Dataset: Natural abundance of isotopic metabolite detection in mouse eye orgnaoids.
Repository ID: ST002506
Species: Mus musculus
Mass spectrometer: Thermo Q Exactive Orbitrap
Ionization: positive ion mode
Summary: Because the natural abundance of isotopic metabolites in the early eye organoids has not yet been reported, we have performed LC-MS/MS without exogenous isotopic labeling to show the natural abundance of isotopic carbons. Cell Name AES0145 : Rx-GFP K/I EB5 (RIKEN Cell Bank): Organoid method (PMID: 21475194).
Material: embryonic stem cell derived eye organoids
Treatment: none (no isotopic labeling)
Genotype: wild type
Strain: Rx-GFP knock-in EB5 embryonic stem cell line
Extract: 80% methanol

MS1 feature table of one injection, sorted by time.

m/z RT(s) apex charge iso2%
241.9049 580 1.6e5 - -
215.1676 580 1.5e5 - -
138.9192 580 1.4e5 - -
167.9450 580 1.2e5 - -
227.1387 580 9.5e4 - -
136.9358 582 3.9e5 - -
279.1101 582 2.8e5 - -
196.9435 582 2.6e5 - -
381.8919 582 2.5e5 - -
330.8778 582 2.1e5 - -
363.9178 582 2.1e5 - -
136.9324 582 2.0e5 - -
234.9003 582 1.7e5 - -
403.9667 582 9.3e4 - -
185.1104 582 7.2e4 - -
136.9350 584 4.3e5 - -
122.9244 584 1.5e5 - -
207.9770 584 1.3e5 - -
234.9071 584 1.3e5 - -
234.1431 584 9.7e4 - -
92.0164 585 1.9e5 - -
587.8839 585 1.9e5 - -
118.0826 585 1.5e5 - -
178.9714 585 1.4e5 - -
168.9765 585 1.4e5 - -
77.0720 585 1.3e5 - -
151.1227 585 1.1e5 - -
122.0764 587 6.0e5 - -
122.0774 587 4.5e5 - -
131.0814 587 3.2e5 - -
132.1308 587 2.6e5 - -
195.9672 587 2.2e5 - -
122.0871 587 2.1e5 - -
389.9149 587 1.8e5 - -
102.0925 587 1.5e5 - -
331.9096 587 1.3e5 - -
156.1018 587 9.3e4 - -
322.9801 588 5.2e5 - -
342.9521 588 4.7e5 - -
489.9077 588 4.2e5 - -
